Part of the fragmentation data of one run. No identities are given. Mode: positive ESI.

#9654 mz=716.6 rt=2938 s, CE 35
  575.4 = 100
  554.6 = 81
  520.1 = 71
  438.2 = 71
  437.3 = 53
  492.3 = 27
  618.5 = 26
  267.3 = 24
  448.4 = 20
  391.4 = 17
  432.3 = 17
  341.3 = 16
  716.6 = 14
  434.1 = 14
  700.6 = 13
  671.5 = 12
  487.4 = 12
  543.1 = 11

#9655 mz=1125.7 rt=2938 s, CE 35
  1066.9 = 100
  1067.7 = 92
  1107.7 = 31
  1066.1 = 17
  1106.6 = 16
  996.7 = 7
  995.7 = 7
  1039.6 = 5
  1097.7 = 4
  1038.6 = 3
  864.6 = 3
  1096.6 = 2
  1063.7 = 2
  900.7 = 2
  949.7 = 2
  1062.7 = 2
  865.6 = 2
  899.7 = 1

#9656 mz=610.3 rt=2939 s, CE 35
  448.3 = 100
  397.3 = 99
  398.3 = 24
  449.3 = 22
  577.3 = 19
  436.1 = 15
  195.1 = 14
  365.3 = 13
  368.2 = 11
  578.4 = 10
  236.3 = 7
  366.3 = 5
  592.2 = 3
  437.2 = 3
  224.2 = 3
  434.1 = 3
  591.3 = 3
  369.3 = 2

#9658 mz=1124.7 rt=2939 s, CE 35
  1065.7 = 100
  1066.7 = 94
  1105.7 = 23
  1106.6 = 22
  994.6 = 8
  995.7 = 6
  1095.7 = 4
  1038.7 = 4
  1037.7 = 3
  1096.8 = 3
  863.4 = 3
  864.6 = 2
  1062.7 = 2
  881.4 = 1
  948.7 = 1
  898.6 = 1
  1061.7 = 1
  949.6 = 1

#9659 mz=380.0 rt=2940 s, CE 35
  311.9 = 100

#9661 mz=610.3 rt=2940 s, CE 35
  397.3 = 100
  448.2 = 93
  449.2 = 24
  577.3 = 22
  398.3 = 22
  195.1 = 15
  436.1 = 14
  365.3 = 13
  368.1 = 11
  578.2 = 8
  236.2 = 6
  366.3 = 4
  174.3 = 3
  592.3 = 3
  437.2 = 3
  434.2 = 3
  369.3 = 2
  336.2 = 2

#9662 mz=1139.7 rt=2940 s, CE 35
  1081.5 = 100
  1121.6 = 37
  1010.5 = 4
  1053.6 = 3
  1111.6 = 3
  1082.6 = 2
  879.5 = 1
  914.5 = 1

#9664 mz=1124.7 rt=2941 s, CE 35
  1066.7 = 100
  1065.7 = 97
  1106.6 = 25
  1105.7 = 23
  995.6 = 8
  994.6 = 7
  1096.7 = 4
  1095.6 = 4
  1038.8 = 4
  1037.7 = 3
  863.5 = 3
  899.6 = 2
  864.5 = 2
  1062.7 = 2
  1067.7 = 2
  898.6 = 2
  949.7 = 1
  948.8 = 1

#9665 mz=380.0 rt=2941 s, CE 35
  311.9 = 100

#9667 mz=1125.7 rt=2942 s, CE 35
  1066.6 = 100
  1067.6 = 54
  1106.7 = 22
  1107.6 = 15
  995.7 = 6
  996.7 = 4
  1096.7 = 3
  1038.7 = 3
  1097.7 = 2
  864.5 = 2
  1039.6 = 2
  899.6 = 1
  1062.7 = 1
  865.5 = 1

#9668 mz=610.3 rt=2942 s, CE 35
  397.2 = 100
  448.2 = 99
  398.2 = 29
  449.2 = 26
  577.3 = 22
  195.2 = 14
  365.2 = 14
  436.1 = 14
  368.2 = 11
  578.4 = 9
  236.2 = 8
  366.3 = 5
  592.2 = 4
  369.3 = 3
  174.2 = 3
  591.3 = 3
  437.2 = 3
  224.1 = 3

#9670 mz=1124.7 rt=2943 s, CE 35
  1066.6 = 100
  1065.6 = 54
  1106.8 = 20
  1105.8 = 17
  995.7 = 6
  994.6 = 4
  1038.6 = 4
  1096.7 = 3
  864.4 = 2
  1095.6 = 2
  1037.6 = 2
  1062.8 = 2
  898.6 = 2
  899.6 = 2
  1067.6 = 2
  949.6 = 1
  863.5 = 1

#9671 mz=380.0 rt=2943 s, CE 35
  311.9 = 100

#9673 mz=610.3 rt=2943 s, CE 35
  448.3 = 100
  397.3 = 96
  398.3 = 24
  449.3 = 24
  577.3 = 20
  195.1 = 14
  436.2 = 14
  368.2 = 12
  365.2 = 11
  578.3 = 8
  236.2 = 7
  366.2 = 5
  592.2 = 3
  437.3 = 3
  224.2 = 3
  369.3 = 3
  434.3 = 2
  591.3 = 2

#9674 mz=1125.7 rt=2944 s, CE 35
  1066.6 = 100
  1067.6 = 61
  1106.7 = 26
  1107.7 = 16
  1065.9 = 10
  995.6 = 6
  1096.6 = 4
  996.6 = 4
  1038.6 = 4
  1039.7 = 2
  1097.8 = 2
  864.5 = 2
  899.5 = 2
  949.4 = 2
  1062.9 = 1
  994.7 = 1
  950.7 = 1
  1063.8 = 1

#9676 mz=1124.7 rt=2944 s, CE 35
  1065.6 = 100
  1066.7 = 86
  1105.7 = 24
  1106.6 = 22
  994.6 = 7
  995.8 = 5
  1095.6 = 4
  1038.6 = 3
  1037.7 = 3
  1096.6 = 3
  863.4 = 3
  898.5 = 2
  864.5 = 2
  1061.7 = 1
  1067.6 = 1
  948.6 = 1
  1062.7 = 1

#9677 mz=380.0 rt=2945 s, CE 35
  312.0 = 100

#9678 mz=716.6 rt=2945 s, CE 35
  575.4 = 100
  554.2 = 43
  604.5 = 34
  597.4 = 27
  519.3 = 16
  429.1 = 15
  654.4 = 14
  599.3 = 14
  289.3 = 14
  618.4 = 12
  341.3 = 11
  436.3 = 11
  576.6 = 10
  207.2 = 9
  255.0 = 9
  355.2 = 9
  297.2 = 8
  381.5 = 8

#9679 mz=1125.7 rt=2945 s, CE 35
  1066.7 = 100
  1067.6 = 57
  1106.6 = 28
  1066.1 = 17
  1107.7 = 15
  995.7 = 7
  1096.6 = 4
  996.7 = 4
  1038.7 = 3
  1097.6 = 3
  1039.7 = 2
  864.5 = 2
  995.0 = 2
  899.6 = 2
  1062.7 = 1
  949.7 = 1

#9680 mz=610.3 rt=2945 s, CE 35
  448.2 = 100
  397.2 = 92
  398.2 = 26
  577.3 = 24
  449.2 = 23
  195.1 = 14
  436.1 = 12
  365.2 = 11
  368.1 = 11
  578.3 = 8
  236.2 = 7
  366.2 = 5
  592.3 = 3
  434.3 = 3
  437.2 = 3
  591.4 = 3
  174.2 = 2
  369.2 = 2

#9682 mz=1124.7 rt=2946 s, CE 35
  1066.7 = 100
  1065.7 = 68
  1106.7 = 26
  1105.7 = 15
  995.7 = 6
  994.6 = 5
  1038.6 = 4
  1096.7 = 3
  1095.7 = 3
  898.6 = 2
  864.5 = 2
  1067.5 = 1
  1062.8 = 1
  1061.7 = 1
  863.5 = 1
  899.7 = 1
  1037.7 = 1
  949.7 = 1

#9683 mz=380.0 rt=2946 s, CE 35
  311.9 = 100

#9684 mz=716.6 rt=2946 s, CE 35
  575.5 = 100
  698.6 = 52
  429.2 = 41
  554.3 = 32
  355.3 = 31
  574.9 = 19
  659.9 = 14
  604.4 = 12
  370.7 = 10
  437.2 = 10
  699.7 = 9
  438.5 = 8
  310.4 = 8
  555.0 = 8
  562.6 = 7
  327.1 = 7
  470.3 = 7
  607.6 = 6

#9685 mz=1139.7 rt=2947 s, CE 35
  1081.6 = 100
  1121.6 = 38
  1010.7 = 3
  1053.7 = 3
  1111.6 = 2
  1082.6 = 2
  914.4 = 1
  879.4 = 1

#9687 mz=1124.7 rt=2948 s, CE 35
  1066.6 = 100
  1065.6 = 73
  1106.6 = 31
  1105.6 = 17
  995.6 = 8
  994.6 = 6
  1038.7 = 4
  1096.7 = 4
  1095.6 = 3
  864.5 = 3
  1037.6 = 2
  863.4 = 2
  1067.6 = 2
  899.5 = 2
  1062.7 = 1
  898.5 = 1
  1061.8 = 1

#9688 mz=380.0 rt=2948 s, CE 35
  312.0 = 100

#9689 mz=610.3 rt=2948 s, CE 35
  448.2 = 100
  397.2 = 95
  398.2 = 28
  449.2 = 23
  577.3 = 21
  436.2 = 15
  195.1 = 15
  365.2 = 12
  368.2 = 12
  578.4 = 9
  236.1 = 8
  437.2 = 4
  366.2 = 4
  592.3 = 4
  369.3 = 3
  434.2 = 3
  224.2 = 3
  380.4 = 3

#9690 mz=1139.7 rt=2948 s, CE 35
  1081.6 = 100
  1121.6 = 37
  1010.5 = 5
  1111.6 = 3
  1053.6 = 3
  914.6 = 1

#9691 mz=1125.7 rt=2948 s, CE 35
  1066.7 = 100
  1067.7 = 66
  1106.6 = 27
  1066.1 = 21
  1107.6 = 19
  995.6 = 7
  996.7 = 5
  1096.6 = 4
  1038.6 = 3
  1097.6 = 2
  864.5 = 2
  1039.7 = 2
  994.7 = 2
  1062.7 = 2
  899.6 = 1
  949.6 = 1
  1063.7 = 1
  865.6 = 1

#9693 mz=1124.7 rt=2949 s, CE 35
  1066.6 = 100
  1065.7 = 94
  1106.7 = 25
  1105.7 = 22
  994.6 = 7
  995.6 = 6
  1037.7 = 4
  1038.7 = 3
  1096.7 = 3
  1095.7 = 3
  864.6 = 2
  863.5 = 2
  898.6 = 2
  949.7 = 2
  1061.7 = 2
  948.7 = 1
  1067.6 = 1
  899.6 = 1

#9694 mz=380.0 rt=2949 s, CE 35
  311.9 = 100

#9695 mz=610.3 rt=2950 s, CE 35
  397.3 = 100
  448.2 = 97
  398.4 = 26
  449.2 = 24
  577.3 = 23
  195.1 = 15
  436.1 = 14
  365.3 = 11
  368.2 = 10
  578.3 = 8
  236.3 = 7
  366.2 = 4
  434.2 = 4
  592.3 = 3
  591.3 = 3
  437.2 = 3
  224.2 = 2
  369.2 = 2

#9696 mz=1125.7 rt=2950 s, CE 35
  1067.7 = 100
  1066.6 = 78
  1107.7 = 28
  1106.6 = 16
  995.7 = 6
  996.7 = 5
  1097.7 = 5
  1039.7 = 3
  1096.7 = 3
  1038.8 = 2
  900.7 = 2
  864.5 = 2
  1063.7 = 2
  899.6 = 2
  865.5 = 1
  1062.8 = 1
  1068.5 = 1

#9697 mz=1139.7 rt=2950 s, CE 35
  1081.6 = 100
  1121.7 = 41
  1010.6 = 4
  1053.5 = 3
  1111.7 = 2
  1082.6 = 2
  914.5 = 1

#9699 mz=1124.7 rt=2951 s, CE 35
  1065.6 = 100
  1066.6 = 90
  1106.7 = 25
  1105.7 = 24
  994.6 = 8
  995.7 = 7
  1096.7 = 5
  1038.8 = 3
  1037.6 = 3
  1095.6 = 3
  863.5 = 3
  898.7 = 2
  864.5 = 2
  899.6 = 2
  1062.6 = 1
  1067.6 = 1
  948.7 = 1

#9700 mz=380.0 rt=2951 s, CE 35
  311.9 = 100

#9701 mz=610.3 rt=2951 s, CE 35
  448.2 = 100
  397.2 = 98
  398.3 = 28
  449.3 = 26
  577.3 = 23
  195.1 = 15
  436.2 = 13
  365.2 = 12
  368.2 = 11
  578.4 = 10
  236.1 = 6
  366.2 = 4
  434.2 = 4
  592.2 = 3
  437.2 = 3
  591.3 = 3
  174.1 = 2
  224.3 = 2

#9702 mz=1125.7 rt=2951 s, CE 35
  1066.6 = 100
  1067.6 = 71
  1106.6 = 25
  1107.7 = 18
  995.7 = 7
  996.7 = 4
  1096.7 = 4
  1038.7 = 3
  1097.8 = 2
  864.6 = 2
  1039.7 = 2
  899.6 = 2
  994.7 = 2
  1063.7 = 1
  882.7 = 1

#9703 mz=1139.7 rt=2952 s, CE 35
  1081.6 = 100
  1121.6 = 37
  1010.7 = 4
  1111.7 = 3
  1053.6 = 3
  1082.6 = 1
  914.6 = 1

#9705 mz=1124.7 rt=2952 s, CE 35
  1065.7 = 100
  1066.6 = 84
  1105.6 = 24
  1106.6 = 20
  994.6 = 6
  995.7 = 6
  1037.7 = 4
  1095.7 = 3
  1096.6 = 3
  1038.7 = 3
  863.5 = 2
  898.6 = 2
  864.6 = 2
  1062.8 = 2
  899.6 = 1
  948.7 = 1
  949.6 = 1

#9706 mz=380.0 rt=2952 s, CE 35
  311.9 = 100

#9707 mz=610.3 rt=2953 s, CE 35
  397.3 = 100
  448.2 = 93
  398.3 = 29
  449.3 = 25
  577.3 = 22
  436.1 = 15
  195.1 = 14
  365.2 = 10
  578.3 = 10
  368.3 = 9
  236.2 = 8
  366.3 = 4
  437.2 = 4
  592.4 = 3
  591.4 = 3
  174.2 = 3
  224.2 = 2
  369.3 = 2

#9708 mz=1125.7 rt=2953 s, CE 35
  1066.9 = 100
  1067.7 = 84
  1107.6 = 27
  1106.6 = 23
  1066.1 = 20
  995.6 = 9
  996.7 = 7
  1039.6 = 4
  1038.6 = 4
  1097.7 = 4
  1096.6 = 3
  864.5 = 2
  899.5 = 2
  1062.5 = 2
  1063.7 = 2
  865.5 = 1
  900.6 = 1
  950.6 = 1

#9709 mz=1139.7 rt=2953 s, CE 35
  1081.6 = 100
  1121.6 = 37
  1010.5 = 4
  1111.6 = 3
  1053.6 = 2
  914.6 = 1

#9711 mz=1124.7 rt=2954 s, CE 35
  1066.7 = 100
  1065.7 = 78
  1106.7 = 28
  1105.7 = 16
  994.6 = 7
  995.6 = 6
  1096.7 = 4
  1038.6 = 4
  1095.6 = 3
  863.5 = 3
  1037.5 = 2
  864.5 = 2
  1062.8 = 2
  899.6 = 2
  1067.5 = 2
  1061.8 = 1
  898.6 = 1
  1022.8 = 1

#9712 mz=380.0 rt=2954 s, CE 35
  311.9 = 100

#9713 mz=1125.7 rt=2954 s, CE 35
  1066.7 = 100
  1067.6 = 79
  1106.6 = 30
  1066.1 = 25
  1107.7 = 24
  995.6 = 9
  1096.6 = 5
  996.6 = 5
  1039.7 = 3
  1038.6 = 3
  1097.6 = 3
  864.6 = 2
  949.6 = 2
  899.5 = 2
  1062.7 = 1
  865.6 = 1

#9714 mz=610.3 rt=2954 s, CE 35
  448.2 = 100
  397.3 = 98
  449.2 = 24
  398.3 = 23
  577.3 = 23
  436.1 = 14
  195.1 = 14
  368.2 = 11
  365.3 = 10
  578.4 = 9
  236.2 = 7
  366.3 = 4
  592.3 = 3
  434.2 = 3
  413.2 = 2
  224.2 = 2
  437.3 = 2
  174.2 = 2

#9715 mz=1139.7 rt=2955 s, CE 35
  1081.6 = 100
  1121.6 = 35
  1010.5 = 4
  1111.7 = 2
  1053.6 = 2
  1082.5 = 2

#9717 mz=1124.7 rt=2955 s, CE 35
  1065.7 = 100
  1066.7 = 78
  1105.7 = 24
  1106.6 = 20
  994.7 = 8
  995.8 = 5
  1095.7 = 5
  1037.7 = 3
  1038.7 = 3
  1096.7 = 2
  898.5 = 2
  863.5 = 2
  864.7 = 2
  1061.7 = 1
  948.7 = 1
  899.6 = 1
  1062.8 = 1

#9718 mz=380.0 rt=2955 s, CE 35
  312.0 = 100
  311.4 = 11

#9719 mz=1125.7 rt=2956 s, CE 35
  1067.7 = 100
  1066.7 = 64
  1107.7 = 29
  1106.6 = 13
  996.6 = 6
  1065.9 = 6
  1097.6 = 4
  1039.6 = 4
  995.7 = 4
  1038.5 = 3
  950.8 = 1
  900.7 = 1
  1096.7 = 1
  864.5 = 1
  1068.7 = 1
  995.0 = 1
  865.6 = 1
  1063.6 = 1

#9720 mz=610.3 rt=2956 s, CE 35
  397.2 = 100
  448.2 = 96
  398.2 = 30
  449.3 = 28
  577.3 = 20
  195.2 = 16
  365.3 = 12
  436.2 = 12
  578.3 = 10
  368.2 = 10
  236.2 = 8
  592.2 = 4
  366.2 = 4
  369.2 = 4
  591.2 = 3
  224.2 = 3
  437.3 = 3
  434.2 = 3

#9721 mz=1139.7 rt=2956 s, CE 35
  1081.6 = 100
  1121.6 = 40
  1010.7 = 4
  1053.6 = 3
  1111.6 = 3
  1082.7 = 1
  914.5 = 1

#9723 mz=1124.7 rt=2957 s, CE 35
  1066.7 = 100
  1065.7 = 49
  1106.7 = 22
  1105.8 = 15
  995.7 = 6
  994.7 = 5
  1096.6 = 4
  1038.7 = 4
  1067.6 = 2
  864.6 = 2
  1062.9 = 2
  1037.6 = 2
  863.5 = 1
  949.7 = 1
  1095.7 = 1
  898.6 = 1

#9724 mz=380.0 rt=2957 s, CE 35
  311.9 = 100

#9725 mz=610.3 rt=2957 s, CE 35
  397.3 = 100
  448.2 = 97
  398.3 = 27
  449.2 = 24
  577.3 = 22
  195.2 = 14
  436.2 = 13
  365.2 = 12
  368.2 = 10
  578.2 = 9
  236.2 = 6
  366.3 = 4
  592.3 = 4
  174.2 = 3
  434.2 = 3
  224.2 = 3
  437.3 = 3
  369.3 = 3

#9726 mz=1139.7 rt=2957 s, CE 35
  1081.6 = 100
  1121.6 = 39
  1010.7 = 4
  1111.6 = 3
  1053.7 = 3
  914.4 = 1

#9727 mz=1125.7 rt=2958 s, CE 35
  1067.6 = 100
  1066.6 = 71
  1107.7 = 27
  1106.7 = 12
  996.7 = 6
  995.8 = 6
  1039.6 = 4
  1097.6 = 3
  1096.8 = 3
  899.4 = 2
  1038.7 = 2
  900.7 = 1
  863.6 = 1
  994.8 = 1
  864.8 = 1
  882.4 = 1

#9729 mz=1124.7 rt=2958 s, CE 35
  1066.6 = 100
  1065.6 = 65
  1106.7 = 23
  1105.8 = 19
  995.6 = 6
  994.6 = 6
  1038.7 = 4
  1095.7 = 3
  1096.7 = 3
  864.6 = 2
  1037.7 = 2
  863.7 = 2
  898.6 = 2
  949.4 = 1
  1062.7 = 1
  899.7 = 1
  1067.5 = 1

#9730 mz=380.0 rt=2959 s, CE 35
  312.0 = 100

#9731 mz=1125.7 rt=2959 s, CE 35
  1066.6 = 100
  1067.7 = 98
  1107.7 = 25
  1106.7 = 24
  995.6 = 9
  996.7 = 6
  1038.7 = 4
  1097.8 = 3
  1039.7 = 3
  1096.7 = 3
  864.6 = 2
  949.6 = 2
  899.5 = 2
  865.5 = 1
  1063.8 = 1
  1068.5 = 1
  950.6 = 1
  863.7 = 1

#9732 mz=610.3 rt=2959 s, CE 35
  397.3 = 100
  448.2 = 92
  449.3 = 25
  398.4 = 23
  577.3 = 22
  195.2 = 14
  436.2 = 12
  368.2 = 12
  365.3 = 10
  578.4 = 9
  236.2 = 7
  366.3 = 4
  437.3 = 3
  592.2 = 3
  434.2 = 3
  369.3 = 2
  413.3 = 2
  591.2 = 2

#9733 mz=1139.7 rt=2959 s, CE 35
  1081.6 = 100
  1121.6 = 38
  1010.6 = 4
  1053.5 = 4
  1111.6 = 3
  1082.6 = 2
  914.6 = 1
  1122.6 = 1

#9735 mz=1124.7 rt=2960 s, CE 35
  1065.7 = 100
  1066.7 = 92
  1106.7 = 22
  1105.7 = 21
  994.6 = 7
  995.6 = 6
  1096.7 = 4
  1038.7 = 4
  1095.6 = 4
  1037.6 = 3
  863.6 = 3
  898.6 = 2
  899.6 = 1
  1061.8 = 1
  864.6 = 1
  949.7 = 1
  948.7 = 1
  1062.8 = 1

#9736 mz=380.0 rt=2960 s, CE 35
  312.0 = 100
  311.3 = 10
  310.1 = 2

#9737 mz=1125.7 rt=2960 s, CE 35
  1067.6 = 100
  1066.7 = 55
  1107.7 = 26
  1106.6 = 12
  996.7 = 8
  1066.0 = 7
  995.6 = 4
  1097.7 = 4
  1039.7 = 4
  1038.8 = 2
  1096.7 = 2
  900.5 = 2
  950.6 = 2
  865.4 = 2
  864.6 = 2
  1063.8 = 1
  899.5 = 1

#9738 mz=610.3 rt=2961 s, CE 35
  397.3 = 100
  448.2 = 99
  398.2 = 30
  449.3 = 28
  577.3 = 24
  195.2 = 16
  436.2 = 15
  368.2 = 12
  365.2 = 11
  578.4 = 9
  236.2 = 8
  366.3 = 6
  592.2 = 4
  437.3 = 3
  434.2 = 3
  369.3 = 3
  591.3 = 3
  174.2 = 3

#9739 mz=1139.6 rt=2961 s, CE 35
  1081.5 = 100
  1121.6 = 39
  1010.6 = 4
  1053.7 = 3
  1111.7 = 2
  1082.7 = 1
  914.5 = 1
  879.4 = 1
  1009.9 = 1

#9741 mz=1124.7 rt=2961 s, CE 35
  1066.7 = 100
  1065.7 = 99
  1105.7 = 24
  1106.7 = 24
  995.6 = 8
  994.6 = 7
  1037.7 = 4
  1096.7 = 3
  1038.7 = 3
  1095.6 = 3
  863.6 = 3
  898.5 = 2
  948.8 = 2
  899.7 = 2
  1061.7 = 1
  1062.9 = 1
  949.7 = 1
  864.5 = 1

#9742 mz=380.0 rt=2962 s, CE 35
  311.9 = 100

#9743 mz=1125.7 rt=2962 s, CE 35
  1067.6 = 100
  1066.6 = 85
  1107.7 = 28
  1106.6 = 20
  1065.9 = 9
  995.5 = 7
  996.6 = 7
  1096.6 = 4
  1039.6 = 4
  1097.7 = 4
  1038.7 = 3
  865.6 = 2
  864.6 = 2
  1062.8 = 2
  1063.7 = 2
  1105.9 = 1
  900.6 = 1
  1068.6 = 1

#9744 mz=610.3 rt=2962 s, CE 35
  448.2 = 100
  397.2 = 94
  398.2 = 31
  449.3 = 30
  577.3 = 23
  195.1 = 17
  578.3 = 14
  436.1 = 14
  368.2 = 12
  365.2 = 12
  236.1 = 9
  366.3 = 6
  592.3 = 3
  437.2 = 3
  224.1 = 3
  434.3 = 3
  192.1 = 2
  369.3 = 2

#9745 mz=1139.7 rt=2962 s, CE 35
  1081.6 = 100
  1121.6 = 43
  1010.6 = 4
  1111.6 = 3
  1053.6 = 3
  914.6 = 2
  1082.6 = 1

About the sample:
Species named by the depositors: Brassica oleracea var. capitata
MS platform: LTQ-FT (Thermo Fisher Scientific)
Sample: tissue: leaf; organism: Brassica oleracea var. capitata; cultivar: YR Seisyun; treatment: 0t compost
Title: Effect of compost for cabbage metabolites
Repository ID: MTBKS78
